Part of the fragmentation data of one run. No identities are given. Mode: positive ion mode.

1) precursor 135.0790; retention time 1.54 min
83.025 2
84.032 12
93.045 100
94.053 87
95.061 3
109.040 3
135.079 92

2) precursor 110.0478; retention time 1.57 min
68.983 5
82.014 3
86.993 17
100.025 48
105.003 100

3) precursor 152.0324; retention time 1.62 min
100.025 12
101.025 36
105.004 11
106.004 29
107.960 45
119.036 32
124.015 14
128.019 19
129.020 100
147.031 44

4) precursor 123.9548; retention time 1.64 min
82.929 15
84.081 14
84.960 4
100.025 5
100.939 13
101.009 4
101.025 8
118.949 10
119.019 100
123.955 13

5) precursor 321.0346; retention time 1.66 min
84.081 4
90.977 47
122.925 13
128.071 10
129.074 8
191.076 100
253.046 20
271.057 5
295.143 5
321.035 8

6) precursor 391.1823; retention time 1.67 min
57.071 9
71.086 10
128.071 15
149.023 100
167.034 9
173.092 3
191.103 3
391.182 7

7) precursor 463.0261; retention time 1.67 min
90.977 3
92.012 3
106.951 6
122.924 27
174.939 3
190.910 2
191.076 100
242.925 4
258.900 8
327.050 12

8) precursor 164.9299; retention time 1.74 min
58.066 1
59.069 1
62.983 28
84.081 1
102.092 1
103.095 3
104.993 1
120.102 2
121.105 6
164.930 100

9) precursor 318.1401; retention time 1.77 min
119.865 6
159.051 8
177.061 32
198.085 10
203.040 7
220.067 100

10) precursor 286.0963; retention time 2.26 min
56.050 15
61.012 3
102.055 5
104.053 39
133.032 38
137.046 100
150.058 61

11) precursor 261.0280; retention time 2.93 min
69.071 6
86.097 100
110.974 2
130.050 4
148.060 16
149.024 3
174.991 14
177.884 3
193.002 28
211.012 3

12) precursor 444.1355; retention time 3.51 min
108.056 7
127.898 6
176.057 100
194.067 34
314.201 6
320.099 16

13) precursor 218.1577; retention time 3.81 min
55.009 5
55.055 6
70.066 15
72.082 100
73.085 52
93.967 5
109.879 5
121.989 5
218.157 9

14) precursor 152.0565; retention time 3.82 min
63.030 3
68.941 3
107.960 11
152.057 100

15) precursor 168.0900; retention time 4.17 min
103.055 4
105.061 3
120.081 100
121.084 25
122.088 83
133.055 4
151.065 2
168.092 8

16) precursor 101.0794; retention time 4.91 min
53.040 2
55.055 100
59.050 31
83.050 20
101.079 17

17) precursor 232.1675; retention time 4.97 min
69.071 6
70.074 3
72.081 2
85.029 3
86.097 100
87.100 75

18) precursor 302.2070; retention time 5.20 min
65.006 4
72.082 37
86.097 100
129.902 4
133.004 4
185.164 42
195.067 5
213.159 26
270.245 4
302.209 6

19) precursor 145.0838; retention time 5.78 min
55.055 5
62.930 11
64.068 5
67.973 6
89.060 10
121.967 56
122.019 27
145.084 100

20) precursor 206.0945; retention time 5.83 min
118.065 3
119.069 7
133.084 5
145.084 11
146.060 16
147.063 52
160.095 7
171.063 4
188.070 4
189.074 100

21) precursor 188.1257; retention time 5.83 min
118.065 30
142.065 3
143.073 5
144.081 22
146.060 100
170.060 7

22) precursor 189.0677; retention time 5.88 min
118.065 9
118.073 2
119.069 27
143.069 3
144.076 4
145.084 27
146.060 24
147.063 100
171.063 10

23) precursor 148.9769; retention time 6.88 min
65.039 27
103.090 14
115.970 17
121.029 100

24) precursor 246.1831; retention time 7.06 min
69.071 6
70.074 3
86.097 100
87.100 63
132.102 2
133.105 2
200.184 2

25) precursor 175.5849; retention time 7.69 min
58.066 26
98.097 100
130.065 35
133.906 23
147.064 54
153.083 100
155.047 24

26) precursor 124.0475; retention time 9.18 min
56.022 3
95.050 16
96.053 100
124.048 63

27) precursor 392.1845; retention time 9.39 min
57.071 11
71.086 12
104.053 12
142.172 7
149.023 100
150.027 53
167.033 7
197.858 7
233.094 11
243.135 9

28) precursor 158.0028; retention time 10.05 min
97.008 37
98.060 9
106.992 15
125.003 100
136.083 4

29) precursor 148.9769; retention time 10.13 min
65.039 14
89.866 12
121.028 100
121.037 13
131.048 13

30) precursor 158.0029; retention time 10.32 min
78.998 4
97.008 33
106.992 14
125.003 100

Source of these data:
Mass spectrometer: Q Exactive
Run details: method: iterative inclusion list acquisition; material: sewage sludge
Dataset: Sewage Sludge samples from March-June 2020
